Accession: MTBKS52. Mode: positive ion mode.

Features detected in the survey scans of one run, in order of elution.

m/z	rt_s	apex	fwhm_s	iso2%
195.995	753	1.4e1	3	-
102.094	753	8.1e0	4	-
113.016	754	2.7e1	8	-
117.967	754	1.5e1	4	-
456.207	754	7.1e0	3	-
165.991	755	3.7e1	5	-
117.962	755	1.7e1	8	-
579.296	755	5.5e1	3	-
149.025	755	2.9e1	7	-
153.968	755	1.6e1	4	-
108.959	755	1.2e1	8	-
152.988	755	6.1e0	5	-
525.397	756	7.2e0	6	-
147.964	756	5.1e0	5	-
100.011	756	1.7e1	6	-
111.524	757	4.7e1	4	-
518.378	757	1.7e1	6	-
126.983	757	1.1e1	5	-
102.509	757	7.1e0	6	-
429.334	758	6.2e1	5	-
140.997	758	4.6e1	12	-
475.348	758	1.0e1	4	-
110.527	759	8.4e0	4	-
103.506	759	4.1e0	3	-
158.971	759	6.0e1	4	-
101.066	759	2.2e1	3	-
473.353	760	1.0e2	17	-
184.996	760	6.7e1	5	-
517.382	760	5.7e1	9	-
113.019	760	3.4e1	5	-
112.521	760	2.9e1	5	-
561.398	760	2.5e1	7	-
413.269	760	5.1e0	5	-
451.355	760	2.5e1	4	-
145.969	760	1.9e1	3	-
100.018	760	8.1e0	2	-
425.396	761	6.1e0	5	-
580.603	761	3.0e0	4	-
113.968	761	5.0e1	10	-
154.975	761	4.7e1	6	-
644.485	761	5.1e0	5	-
143.969	762	6.6e1	3	-
117.961	762	1.7e1	9	-
125.981	762	1.0e1	4	-
512.420	763	4.7e1	8	-
130.970	763	1.6e1	8	-
101.506	763	1.2e1	3	-
112.970	763	1.6e1	4	-
110.517	763	8.3e0	3	-
158.969	764	5.2e1	7	-
151.983	764	1.5e1	8	-
141.968	764	8.9e1	7	-
139.995	764	8.3e1	7	-
102.508	764	7.1e0	3	-
115.970	765	3.9e1	6	-
100.009	765	1.6e1	6	-
145.959	765	2.6e1	10	-
114.974	765	8.5e0	4	-
108.972	766	1.1e1	5	-
108.028	766	8.1e0	4	-
102.094	766	6.1e0	4	-
183.972	766	1.1e1	3	-
562.516	766	3.0e0	5	-
229.159	767	4.1e0	3	-
182.975	768	7.9e1	11	-
137.973	768	2.0e1	4	-
507.302	768	1.8e1	7	-
424.377	768	4.1e1	8	-
272.888	768	5.2e0	7	-
702.597	768	4.1e0	3	-
113.972	769	3.6e1	6	-
245.890	769	1.0e1	5	-
423.302	769	7.1e0	4	-
184.994	770	8.1e1	9	-
385.303	770	9.3e1	5	-
140.957	771	2.8e1	4	-
113.965	771	4.8e1	16	-
408.343	771	1.8e1	5	-
658.537	771	1.0e1	4	-
101.505	771	9.1e0	8	-
167.998	771	7.1e0	5	-
143.964	772	4.8e1	10	-
508.290	772	6.1e0	3	-
158.966	772	5.2e1	3	-
110.021	772	5.1e1	25	-
335.265	773	6.5e1	4	-
337.277	773	8.1e0	4	-
111.790	773	5.1e0	5	-
576.502	773	3.0e0	4	-
113.015	773	2.5e1	5	-
195.994	773	1.5e1	5	-
149.989	773	9.1e0	3	-
110.958	773	7.1e0	2	-
100.968	773	6.1e0	4	-
171.153	774	5.3e0	4	-
147.059	774	3.0e0	6	-
139.994	774	9.9e1	5	-
223.996	774	5.4e1	3	-
113.968	775	4.9e1	12	-
126.973	775	1.6e1	3	-
241.899	775	2.7e1	5	-
141.001	776	4.5e1	10	-
113.019	776	4.1e1	6	-
142.991	776	2.4e1	8	-
137.960	776	1.5e1	4	-
101.509	776	1.0e1	4	-
111.523	777	5.8e1	30	-
108.962	777	1.2e1	7	-
139.992	777	9.1e1	36	-
429.320	777	8.6e1	6	-
141.982	777	5.9e1	5	-
510.363	777	3.0e1	5	-
108.966	777	1.6e1	5	-
169.974	777	6.1e0	4	-
385.298	778	1.1e2	8	-
473.356	778	5.2e1	9	-
571.507	778	6.1e0	5	-
512.424	778	2.2e1	4	-
223.999	779	4.7e1	5	-
137.970	779	2.3e1	3	-
319.296	779	1.7e1	5	-
341.277	780	7.1e1	4	-
532.398	781	3.1e1	4	-
890.542	781	2.9e1	6	-
186.975	781	3.9e1	6	-
112.524	781	2.9e1	6	-
154.978	782	6.5e1	10	-
195.999	782	1.6e1	4	-
109.022	782	4.1e0	5	-
545.400	783	2.4e1	6	-
341.273	783	6.6e1	11	-
873.559	784	4.7e1	7	-
549.409	784	4.7e1	4	-
144.990	784	1.5e1	6	-
108.021	784	1.2e1	8	-
152.969	784	5.1e0	5	-
182.976	784	8.5e1	6	-
141.956	784	5.9e1	4	-
319.283	784	1.8e1	7	-
550.403	784	1.4e1	3	-
109.972	784	5.1e0	3	-
143.969	785	6.5e1	8	-
261.235	785	1.5e1	5	-
101.510	785	1.0e1	6	-
968.451	785	8.8e0	5	-
184.994	785	7.7e1	11	-
711.476	785	5.3e1	6	-
158.968	785	5.2e1	4	-
465.220	785	5.2e1	3	-
614.509	785	1.8e1	4	-
531.407	786	1.1e2	9	-
897.508	786	2.1e1	4	-
929.469	786	1.2e1	3	-
112.519	786	4.0e1	14	-
101.012	786	1.3e1	10	-
114.072	786	1.1e1	4	-
108.962	787	1.9e1	5	-
385.302	787	4.9e1	5	-
100.010	787	2.3e1	6	-
117.962	787	1.5e1	6	-
124.960	788	1.3e1	4	-
100.958	788	1.0e1	4	-
145.957	789	2.6e1	4	-
142.989	789	2.3e1	6	-
383.263	789	1.0e1	4	-
743.452	789	4.1e0	4	-
182.969	790	7.8e1	3	-
895.526	790	5.1e1	5	-
143.965	790	6.5e1	11	-
101.073	790	2.3e1	5	-
223.999	791	5.5e1	10	-
110.516	791	7.1e0	5	-
335.263	792	3.8e1	4	-
145.965	792	3.4e1	4	-
101.068	793	2.0e1	5	-
100.015	793	1.8e1	6	-
354.273	793	6.1e0	4	-
137.960	794	2.0e1	4	-
115.971	794	3.0e1	2	-
637.236	794	1.5e1	4	-
224.997	794	1.1e1	5	-
158.966	795	3.9e1	13	-
102.511	795	8.7e0	5	-
117.966	796	1.5e1	3	-
533.481	797	5.0e0	5	-
111.523	797	5.9e1	21	-
565.217	797	4.4e1	4	-
339.301	797	1.5e1	5	-
101.074	798	2.2e1	6	-
182.974	798	8.3e1	4	-
338.284	798	8.3e1	6	-
340.388	798	1.2e1	4	-
509.294	799	9.8e1	7	-
569.223	799	5.1e0	4	-
143.965	799	6.2e1	4	-
487.377	799	4.4e1	4	-
570.454	799	2.1e1	5	-
267.988	799	5.3e0	4	-
186.986	800	4.5e1	9	-
112.523	800	3.1e1	5	-
